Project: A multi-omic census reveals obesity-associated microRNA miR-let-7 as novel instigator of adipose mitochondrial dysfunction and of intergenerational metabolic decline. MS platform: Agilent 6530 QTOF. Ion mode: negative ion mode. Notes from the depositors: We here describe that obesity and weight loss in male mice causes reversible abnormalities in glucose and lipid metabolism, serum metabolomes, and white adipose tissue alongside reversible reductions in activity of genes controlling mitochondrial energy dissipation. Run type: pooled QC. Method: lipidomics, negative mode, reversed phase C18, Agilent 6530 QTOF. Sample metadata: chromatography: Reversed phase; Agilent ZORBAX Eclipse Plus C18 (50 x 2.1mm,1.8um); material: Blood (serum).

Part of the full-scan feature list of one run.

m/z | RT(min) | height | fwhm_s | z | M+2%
156.029 | 12.91 | 1.1e3 | 3 | - | -
365.030 | 12.92 | 3.0e3 | 80 | - | -
440.997 | 12.92 | 2.3e3 | 26 | - | -
219.008 | 12.92 | 1.2e3 | 3 | - | -
528.984 | 12.93 | 2.3e3 | 12 | - | -
325.184 | 12.93 | 1.3e3 | 12 | - | -
520.908 | 12.93 | 1.2e3 | 3 | - | -
337.231 | 12.94 | 1.4e3 | 26 | - | -
629.021 | 12.94 | 1.3e3 | 21 | - | -
270.093 | 12.94 | 1.2e3 | 19 | - | -
594.976 | 12.94 | 1.2e3 | 9 | - | -
1125.043 | 12.94 | 1.1e3 | 39 | - | -
921.028 | 12.94 | 1.5e3 | 87 | - | -
650.993 | 12.94 | 1.5e3 | 115 | - | -
299.149 | 12.94 | 1.2e3 | 4 | - | -
269.244 | 12.94 | 1.1e3 | 4 | - | -
274.963 | 12.94 | 1.1e3 | 2 | - | -
225.025 | 12.95 | 1.8e3 | 7 | - | -
745.022 | 12.95 | 1.5e3 | 22 | - | -
261.136 | 12.95 | 1.1e3 | 12 | - | -
305.215 | 12.96 | 3.0e3 | 4 | - | -
159.078 | 12.96 | 2.7e3 | 6 | - | -
352.213 | 12.96 | 1.6e3 | 75 | - | -
947.019 | 12.96 | 1.2e3 | 33 | - | -
101.018 | 12.97 | 2.0e3 | 11 | - | -
423.125 | 12.97 | 1.3e3 | 3 | - | -
359.186 | 12.97 | 1.1e3 | 12 | - | -
449.020 | 12.98 | 1.3e3 | 3 | - | -
221.002 | 12.98 | 1.2e3 | 6 | - | -
100.999 | 12.99 | 2.2e3 | 2 | - | -
663.041 | 12.99 | 1.8e3 | 5 | - | -
381.227 | 12.99 | 1.1e3 | 8 | - | -
693.005 | 13.00 | 1.8e3 | 21 | - | -
422.134 | 13.00 | 1.5e3 | 6 | - | -
547.017 | 13.00 | 1.2e3 | 37 | - | -
620.027 | 13.01 | 1.3e3 | 32 | - | -
1080.985 | 13.02 | 1.2e3 | 34 | - | -
624.974 | 13.03 | 1.1e3 | 27 | - | -
358.999 | 13.03 | 2.0e3 | 7 | - | -
265.150 | 13.03 | 1.6e3 | 4 | - | -
353.210 | 13.03 | 1.3e3 | 20 | - | -
337.233 | 13.03 | 1.1e3 | 3 | - | -
850.996 | 13.03 | 1.1e3 | 18 | - | -
203.032 | 13.04 | 1.9e3 | 52 | - | -
217.122 | 13.04 | 1.7e3 | 3 | - | -
195.085 | 13.04 | 1.4e3 | 10 | - | -
303.002 | 13.04 | 1.3e3 | 29 | - | -
202.032 | 13.04 | 1.3e3 | 7 | - | -
384.175 | 13.04 | 1.3e3 | 17 | - | -
486.989 | 13.04 | 1.2e3 | 8 | - | -
274.964 | 13.04 | 1.1e3 | 12 | - | -
499.038 | 13.05 | 2.3e3 | 49 | - | -
609.996 | 13.05 | 1.1e3 | 26 | - | -
297.242 | 13.05 | 1.1e3 | 2 | - | -
551.215 | 13.06 | 2.2e3 | 5 | - | -
529.033 | 13.06 | 2.1e3 | 9 | - | -
289.018 | 13.06 | 1.2e3 | 6 | - | -
182.990 | 13.06 | 1.1e3 | 14 | - | -
253.032 | 13.07 | 2.0e3 | 9 | - | -
203.103 | 13.07 | 1.2e3 | 14 | - | -
225.022 | 13.08 | 1.8e3 | 4 | - | -
1012.989 | 13.08 | 1.2e3 | 51 | - | -
181.068 | 13.08 | 1.2e3 | 8 | - | -
421.158 | 13.08 | 1.1e3 | 5 | - | -
400.151 | 13.08 | 1.1e3 | 4 | - | -
169.066 | 13.08 | 1.3e3 | 5 | - | -
939.002 | 13.08 | 1.1e3 | 36 | - | -
423.128 | 13.09 | 1.2e3 | 7 | - | -
367.030 | 13.09 | 1.1e3 | 7 | - | -
560.993 | 13.09 | 1.1e3 | 12 | - | -
554.010 | 13.10 | 2.3e3 | 65 | - | -
851.006 | 13.10 | 1.1e3 | 7 | - | -
325.187 | 13.10 | 1.1e3 | 4 | - | -
663.034 | 13.11 | 1.9e3 | 14 | - | -
958.981 | 13.11 | 1.1e3 | 27 | - | -
155.007 | 13.12 | 2.3e3 | 6 | - | -
775.006 | 13.12 | 1.6e3 | 9 | - | -
309.175 | 13.12 | 1.5e3 | 12 | - | -
233.030 | 13.12 | 1.4e3 | 28 | - | -
777.009 | 13.12 | 1.2e3 | 3 | - | -
520.967 | 13.13 | 1.9e3 | 4 | - | -
693.006 | 13.13 | 1.9e3 | 10 | - | -
400.146 | 13.13 | 1.3e3 | 5 | - | -
529.007 | 13.13 | 2.3e3 | 6 | - | -
271.086 | 13.13 | 1.8e3 | 35 | - | -
102.935 | 13.13 | 1.2e3 | 45 | - | -
594.976 | 13.13 | 1.1e3 | 7 | - | -
806.992 | 13.14 | 1.5e3 | 6 | - | -
732.995 | 13.14 | 1.4e3 | 9 | - | -
359.186 | 13.14 | 1.2e3 | 32 | - | -
624.972 | 13.14 | 1.1e3 | 6 | - | -
225.996 | 13.15 | 2.1e3 | 29 | - | -
253.035 | 13.15 | 1.6e3 | 5 | - | -
101.000 | 13.16 | 2.3e3 | 4 | - | -
814.993 | 13.16 | 1.5e3 | 90 | - | -
179.061 | 13.16 | 1.2e3 | 12 | - | -
581.038 | 13.17 | 2.3e3 | 70 | - | -
769.005 | 13.17 | 1.5e3 | 53 | - | -
1019.002 | 13.17 | 1.4e3 | 74 | - | -
353.205 | 13.17 | 1.1e3 | 9 | - | -
98.941 | 13.18 | 1.7e3 | 37 | - | -
446.202 | 13.18 | 1.4e3 | 20 | - | -
170.009 | 13.18 | 1.3e3 | 6 | - | -
423.124 | 13.18 | 1.2e3 | 3 | - | -
198.976 | 13.19 | 2.5e3 | 124 | - | -
520.959 | 13.19 | 2.1e3 | 6 | - | -
656.889 | 13.19 | 1.4e3 | 5 | - | -
792.861 | 13.19 | 1.3e3 | 67 | - | -
421.153 | 13.19 | 1.1e3 | 17 | - | -
311.167 | 13.20 | 1.9e3 | 63 | - | -
465.016 | 13.20 | 1.4e3 | 96 | - | -
198.043 | 13.20 | 1.2e3 | 6 | - | -
636.014 | 13.21 | 1.8e3 | 72 | - | -
294.180 | 13.21 | 1.4e3 | 40 | - | -
169.020 | 13.21 | 1.1e3 | 24 | - | -
155.001 | 13.22 | 2.5e3 | 39 | - | -
381.165 | 13.22 | 1.1e3 | 6 | - | -
155.029 | 13.23 | 1.7e3 | 35 | - | -
400.144 | 13.23 | 1.1e3 | 4 | - | -
489.298 | 13.23 | 1.1e3 | 14 | - | -
422.133 | 13.23 | 1.7e3 | 19 | - | -
337.232 | 13.23 | 1.3e3 | 20 | - | -
202.032 | 13.23 | 1.1e3 | 7 | - | -
469.205 | 13.24 | 2.7e3 | 21 | - | -
520.967 | 13.24 | 2.1e3 | 8 | - | -
271.084 | 13.24 | 1.9e3 | 7 | - | -
282.251 | 13.24 | 1.5e3 | 5 | - | -
423.121 | 13.24 | 1.4e3 | 3 | - | -
445.994 | 13.24 | 1.1e3 | 2 | - | -
221.001 | 13.25 | 1.5e3 | 15 | - | -
169.061 | 13.26 | 1.2e3 | 2 | - | -
421.164 | 13.26 | 1.2e3 | 4 | - | -
279.233 | 13.27 | 2.3e3 | 60 | - | -
225.025 | 13.27 | 2.0e3 | 29 | - | -
389.291 | 13.27 | 1.6e3 | 45 | - | -
775.010 | 13.27 | 1.3e3 | 29 | - | -
367.029 | 13.27 | 1.1e3 | 5 | - | -
160.059 | 13.27 | 1.1e3 | 6 | - | -
217.162 | 13.28 | 1.1e3 | 7 | - | -
745.029 | 13.28 | 1.6e3 | 20 | - | -
253.033 | 13.29 | 2.0e3 | 12 | - | -
895.011 | 13.29 | 1.4e3 | 36 | - | -
449.019 | 13.30 | 1.3e3 | 12 | - | -
239.003 | 13.30 | 1.3e3 | 7 | - | -
478.989 | 13.30 | 1.1e3 | 47 | - | -
430.974 | 13.30 | 1.1e3 | 19 | - | -
447.018 | 13.31 | 3.1e3 | 6 | - | -
457.004 | 13.31 | 1.5e3 | 8 | - | -
128.035 | 13.31 | 1.3e3 | 38 | - | -
827.031 | 13.32 | 1.2e3 | 3 | - | -
374.997 | 13.32 | 1.2e3 | 19 | - | -
325.183 | 13.32 | 1.6e3 | 18 | - | -
663.040 | 13.32 | 1.5e3 | 5 | - | -
799.033 | 13.32 | 1.5e3 | 43 | - | -
203.104 | 13.32 | 1.2e3 | 15 | - | -
179.061 | 13.32 | 1.2e3 | 15 | - | -
1080.994 | 13.32 | 1.1e3 | 4 | - | -
1198.979 | 13.32 | 1.1e3 | 4 | - | -
356.967 | 13.33 | 1.4e3 | 12 | - | -
174.003 | 13.33 | 1.3e3 | 38 | - | -
353.212 | 13.33 | 1.3e3 | 6 | - | -
370.010 | 13.33 | 1.3e3 | 10 | - | -
875.010 | 13.33 | 1.1e3 | 37 | - | -
1648.987 | 13.33 | 1.1e3 | 30 | - | -
375.179 | 13.34 | 1.7e3 | 41 | - | -
538.028 | 13.35 | 1.1e3 | 13 | - | -
415.308 | 13.35 | 1.1e3 | 33 | - | -
422.993 | 13.36 | 1.3e3 | 54 | - | -
827.016 | 13.36 | 1.2e3 | 12 | - | -
1062.001 | 13.37 | 1.2e3 | 9 | - | -
183.079 | 13.37 | 1.1e3 | 6 | - | -
551.215 | 13.37 | 2.4e3 | 12 | - | -
489.296 | 13.37 | 1.2e3 | 4 | - | -
139.008 | 13.39 | 1.5e3 | 21 | - | -
233.031 | 13.39 | 1.4e3 | 32 | - | -
881.032 | 13.39 | 1.3e3 | 17 | - | -
650.993 | 13.40 | 1.5e3 | 44 | - | -
441.252 | 13.40 | 1.2e3 | 3 | - | -
284.268 | 13.40 | 1.2e3 | 33 | - | -
239.001 | 13.40 | 1.1e3 | 3 | - | -
611.005 | 13.41 | 2.4e3 | 60 | - | -
423.119 | 13.41 | 1.4e3 | 8 | - | -
551.290 | 13.41 | 1.4e3 | 5 | - | -
170.006 | 13.41 | 1.3e3 | 7 | - | -
169.064 | 13.41 | 1.3e3 | 8 | - | -
851.004 | 13.41 | 1.2e3 | 16 | - | -
1079.002 | 13.41 | 1.1e3 | 9 | - | -
527.994 | 13.42 | 1.3e3 | 33 | - | -
775.013 | 13.42 | 1.4e3 | 9 | - | -
1176.982 | 13.42 | 1.1e3 | 13 | - | -
656.886 | 13.43 | 1.3e3 | 14 | - | -
520.957 | 13.44 | 1.9e3 | 4 | - | -
212.098 | 13.44 | 1.3e3 | 49 | - | -
978.993 | 13.44 | 1.3e3 | 27 | - | -
447.013 | 13.45 | 2.8e3 | 6 | - | -
309.175 | 13.45 | 1.6e3 | 12 | - | -
777.017 | 13.45 | 1.4e3 | 62 | - | -
146.972 | 13.45 | 1.3e3 | 17 | - | -
859.014 | 13.46 | 1.2e3 | 49 | - | -
202.035 | 13.46 | 1.2e3 | 4 | - | -
469.205 | 13.47 | 3.1e3 | 4 | - | -
101.017 | 13.47 | 2.0e3 | 10 | - | -
793.013 | 13.47 | 1.3e3 | 43 | - | -
687.010 | 13.47 | 1.6e3 | 5 | - | -
445.989 | 13.47 | 1.3e3 | 17 | - | -
117.052 | 13.47 | 1.2e3 | 6 | - | -
446.207 | 13.48 | 1.3e3 | 9 | - | -
238.999 | 13.48 | 1.2e3 | 4 | - | -
370.009 | 13.48 | 1.2e3 | 6 | - | -
363.138 | 13.48 | 1.2e3 | 6 | - | -
327.115 | 13.48 | 1.1e3 | 3 | - | -
676.987 | 13.49 | 1.2e3 | 30 | - | -
447.031 | 13.50 | 3.0e3 | 10 | - | -
609.996 | 13.50 | 1.4e3 | 39 | - | -
303.004 | 13.50 | 1.1e3 | 8 | - | -
531.015 | 13.51 | 1.2e3 | 8 | - | -
221.002 | 13.51 | 1.1e3 | 8 | - | -
404.992 | 13.51 | 1.1e3 | 4 | - | -
421.154 | 13.51 | 1.1e3 | 6 | - | -
289.018 | 13.52 | 1.5e3 | 3 | - | -
423.122 | 13.52 | 1.4e3 | 15 | - | -
370.015 | 13.52 | 1.2e3 | 4 | - | -
939.006 | 13.52 | 1.1e3 | 8 | - | -
881.037 | 13.52 | 1.1e3 | 5 | - | -
171.098 | 13.52 | 1.3e3 | 8 | - | -
644.976 | 13.52 | 1.1e3 | 50 | - | -
161.042 | 13.52 | 1.1e3 | 8 | - | -
139.010 | 13.53 | 1.3e3 | 5 | - | -
170.008 | 13.53 | 1.2e3 | 17 | - | -
401.128 | 13.53 | 1.1e3 | 9 | - | -
612.313 | 13.55 | 1.9e3 | 79 | - | -
857.005 | 13.55 | 1.4e3 | 73 | - | -
101.000 | 13.56 | 2.5e3 | 20 | - | -
225.024 | 13.56 | 1.9e3 | 4 | - | -
239.003 | 13.56 | 1.4e3 | 4 | - | -
890.984 | 13.56 | 1.1e3 | 15 | - | -
941.002 | 13.56 | 1.1e3 | 5 | - | -
528.984 | 13.57 | 2.6e3 | 6 | - | -
529.031 | 13.57 | 1.7e3 | 3 | - | -
202.033 | 13.57 | 1.2e3 | 4 | - | -
1201.030 | 13.57 | 1.1e3 | 14 | - | -
142.118 | 13.57 | 1.2e3 | 10 | - | -
374.028 | 13.57 | 1.1e3 | 7 | - | -
947.035 | 13.58 | 1.3e3 | 4 | - | -
189.089 | 13.58 | 1.1e3 | 11 | - | -
277.184 | 13.59 | 3.0e3 | 96 | - | -
457.001 | 13.59 | 1.4e3 | 18 | - | -
538.026 | 13.59 | 1.2e3 | 13 | - | -
327.114 | 13.59 | 1.1e3 | 17 | - | -
279.233 | 13.60 | 2.0e3 | 11 | - | -
449.022 | 13.60 | 1.4e3 | 6 | - | -
289.025 | 13.60 | 1.2e3 | 3 | - | -
171.100 | 13.60 | 1.2e3 | 6 | - | -
309.176 | 13.61 | 1.3e3 | 4 | - | -
146.968 | 13.61 | 1.1e3 | 4 | - | -
938.995 | 13.61 | 1.1e3 | 4 | - | -
1024.028 | 13.62 | 1.1e3 | 14 | - | -
743.013 | 13.62 | 1.1e3 | 25 | - | -
531.468 | 13.63 | 1.9e3 | 207 | - | -
1003.030 | 13.63 | 1.3e3 | 56 | - | -
1013.000 | 13.63 | 1.1e3 | 9 | - | -
732.994 | 13.64 | 1.5e3 | 28 | - | -
404.998 | 13.64 | 1.1e3 | 11 | - | -
253.032 | 13.65 | 2.1e3 | 43 | - | -
294.180 | 13.65 | 1.2e3 | 22 | - | -
560.994 | 13.65 | 1.2e3 | 40 | - | -
241.098 | 13.65 | 1.1e3 | 5 | - | -
528.984 | 13.66 | 2.5e3 | 4 | - | -
382.130 | 13.66 | 1.2e3 | 6 | - | -
483.132 | 13.66 | 1.1e3 | 14 | - | -
283.034 | 13.66 | 2.8e3 | 37 | - | -
529.033 | 13.66 | 2.0e3 | 4 | - | -
666.957 | 13.66 | 1.1e3 | 4 | - | -
487.305 | 13.67 | 1.8e3 | 76 | - | -
422.131 | 13.67 | 1.3e3 | 3 | - | -
198.040 | 13.67 | 1.2e3 | 5 | - | -
270.092 | 13.68 | 1.4e3 | 38 | - | -
179.062 | 13.68 | 1.2e3 | 9 | - | -
286.186 | 13.68 | 1.1e3 | 6 | - | -
538.026 | 13.69 | 1.3e3 | 7 | - | -
221.004 | 13.69 | 1.2e3 | 11 | - | -
547.018 | 13.69 | 1.1e3 | 15 | - | -
520.965 | 13.70 | 2.2e3 | 15 | - | -
241.095 | 13.70 | 1.5e3 | 37 | - | -
977.015 | 13.70 | 1.3e3 | 95 | - | -
1021.003 | 13.70 | 1.1e3 | 50 | - | -
706.979 | 13.70 | 1.1e3 | 26 | - | -
309.177 | 13.71 | 1.6e3 | 4 | - | -
367.030 | 13.71 | 1.1e3 | 7 | - | -
101.002 | 13.71 | 2.6e3 | 5 | - | -
629.019 | 13.71 | 1.2e3 | 4 | - | -
422.137 | 13.71 | 1.2e3 | 7 | - | -
1094.985 | 13.72 | 1.3e3 | 61 | - | -
233.031 | 13.73 | 1.4e3 | 21 | - | -
181.071 | 13.73 | 1.3e3 | 9 | - | -
221.000 | 13.73 | 1.2e3 | 3 | - | -
1201.024 | 13.73 | 1.1e3 | 18 | - | -
745.035 | 13.74 | 1.8e3 | 22 | - | -
613.012 | 13.74 | 1.8e3 | 25 | - | -
375.180 | 13.75 | 1.7e3 | 40 | - | -
656.886 | 13.75 | 1.2e3 | 20 | - | -
939.006 | 13.75 | 1.1e3 | 9 | - | -
527.993 | 13.76 | 1.2e3 | 16 | - | -
415.302 | 13.76 | 1.1e3 | 3 | - | -
827.032 | 13.76 | 1.1e3 | 6 | - | -
203.103 | 13.77 | 1.3e3 | 15 | - | -
531.013 | 13.77 | 1.2e3 | 8 | - | -
523.330 | 13.77 | 1.1e3 | 23 | - | -
101.017 | 13.78 | 2.0e3 | 6 | - | -
202.033 | 13.78 | 1.1e3 | 16 | - | -
198.042 | 13.78 | 1.1e3 | 7 | - | -
384.176 | 13.79 | 1.4e3 | 40 | - | -
239.000 | 13.80 | 1.3e3 | 4 | - | -
146.969 | 13.80 | 1.2e3 | 3 | - | -
1085.030 | 13.80 | 1.1e3 | 13 | - | -
875.011 | 13.80 | 1.1e3 | 32 | - | -
529.008 | 13.81 | 2.3e3 | 10 | - | -
170.009 | 13.81 | 1.1e3 | 9 | - | -
171.098 | 13.81 | 1.1e3 | 2 | - | -
225.025 | 13.81 | 2.3e3 | 29 | - | -
155.032 | 13.81 | 1.7e3 | 3 | - | -
341.108 | 13.81 | 1.5e3 | 7 | - | -
1183.007 | 13.81 | 1.3e3 | 71 | - | -
221.004 | 13.81 | 1.1e3 | 7 | - | -
309.178 | 13.82 | 1.7e3 | 4 | - | -
527.995 | 13.82 | 1.4e3 | 38 | - | -
422.996 | 13.83 | 1.2e3 | 14 | - | -
547.018 | 13.83 | 1.1e3 | 10 | - | -
613.009 | 13.84 | 1.9e3 | 4 | - | -
217.123 | 13.85 | 1.6e3 | 13 | - | -
676.991 | 13.85 | 1.1e3 | 18 | - | -
374.993 | 13.85 | 1.1e3 | 4 | - | -
856.006 | 13.85 | 1.1e3 | 30 | - | -
100.999 | 13.86 | 2.5e3 | 23 | - | -
423.115 | 13.86 | 1.3e3 | 8 | - | -
538.027 | 13.86 | 1.2e3 | 8 | - | -
309.173 | 13.86 | 1.2e3 | 6 | - | -
487.306 | 13.87 | 1.5e3 | 12 | - | -
139.008 | 13.87 | 1.5e3 | 52 | - | -
142.117 | 13.87 | 1.4e3 | 7 | - | -
949.010 | 13.87 | 1.3e3 | 56 | - | -
239.001 | 13.88 | 1.5e3 | 8 | - | -
382.135 | 13.88 | 1.5e3 | 43 | - | -
445.990 | 13.88 | 1.4e3 | 29 | - | -
155.029 | 13.89 | 1.5e3 | 5 | - | -
629.022 | 13.89 | 1.5e3 | 67 | - | -
512.352 | 13.89 | 1.3e3 | 51 | - | -
202.037 | 13.89 | 1.1e3 | 3 | - | -
285.035 | 13.89 | 1.1e3 | 6 | - | -
203.033 | 13.90 | 1.6e3 | 17 | - | -
203.106 | 13.90 | 1.3e3 | 5 | - | -
202.071 | 13.90 | 1.2e3 | 10 | - | -
337.233 | 13.90 | 1.1e3 | 11 | - | -
531.020 | 13.90 | 1.3e3 | 8 | - | -
370.011 | 13.90 | 1.3e3 | 25 | - | -
978.998 | 13.90 | 1.3e3 | 18 | - | -
430.971 | 13.90 | 1.1e3 | 6 | - | -
793.023 | 13.90 | 1.1e3 | 8 | - | -
613.017 | 13.91 | 1.6e3 | 10 | - | -
241.092 | 13.91 | 1.5e3 | 12 | - | -
881.035 | 13.91 | 1.5e3 | 23 | - | -
415.303 | 13.91 | 1.1e3 | 5 | - | -
301.008 | 13.94 | 1.6e3 | 53 | - | -
146.970 | 13.94 | 1.3e3 | 25 | - | -
520.966 | 13.95 | 2.2e3 | 30 | - | -
301.010 | 13.95 | 1.4e3 | 3 | - | -
446.203 | 13.95 | 1.4e3 | 30 | - | -
363.140 | 13.95 | 1.3e3 | 10 | - | -
404.992 | 13.95 | 1.2e3 | 8 | - | -
447.032 | 13.96 | 3.2e3 | 17 | - | -
101.017 | 13.96 | 2.0e3 | 3 | - | -
1045.022 | 13.96 | 1.3e3 | 27 | 1 | -
198.042 | 13.96 | 1.3e3 | 8 | - | -
221.004 | 13.96 | 1.1e3 | 18 | - | -
1079.011 | 13.96 | 1.1e3 | 33 | - | -
1176.991 | 13.97 | 1.1e3 | 19 | - | -
486.994 | 13.97 | 1.1e3 | 4 | - | -
286.186 | 13.97 | 1.1e3 | 5 | - | -
520.908 | 13.98 | 1.2e3 | 4 | - | -
594.983 | 13.98 | 1.2e3 | 3 | - | -
155.001 | 14.00 | 2.2e3 | 12 | - | -
225.027 | 14.00 | 2.1e3 | 3 | - | -
1012.989 | 14.00 | 1.4e3 | 22 | - | -
309.176 | 14.00 | 1.3e3 | 5 | - | -
472.007 | 14.00 | 2.9e3 | 131 | - | -
851.003 | 14.00 | 1.3e3 | 23 | - | -
327.111 | 14.00 | 1.2e3 | 24 | - | -
99.007 | 14.00 | 1.2e3 | 18 | - | -
101.001 | 14.01 | 2.5e3 | 5 | - | -
308.003 | 14.01 | 2.1e3 | 3 | - | -
341.110 | 14.01 | 1.7e3 | 19 | - | -
449.024 | 14.01 | 1.6e3 | 12 | - | -
212.096 | 14.01 | 1.4e3 | 6 | - | -
538.031 | 14.01 | 1.3e3 | 14 | - | -
456.024 | 14.01 | 1.1e3 | 10 | - | -
227.202 | 14.02 | 2.1e3 | 93 | - | -
423.119 | 14.02 | 1.3e3 | 6 | - | -
529.033 | 14.03 | 2.2e3 | 4 | - | -
241.096 | 14.03 | 1.2e3 | 3 | - | -
367.030 | 14.04 | 1.3e3 | 26 | - | -
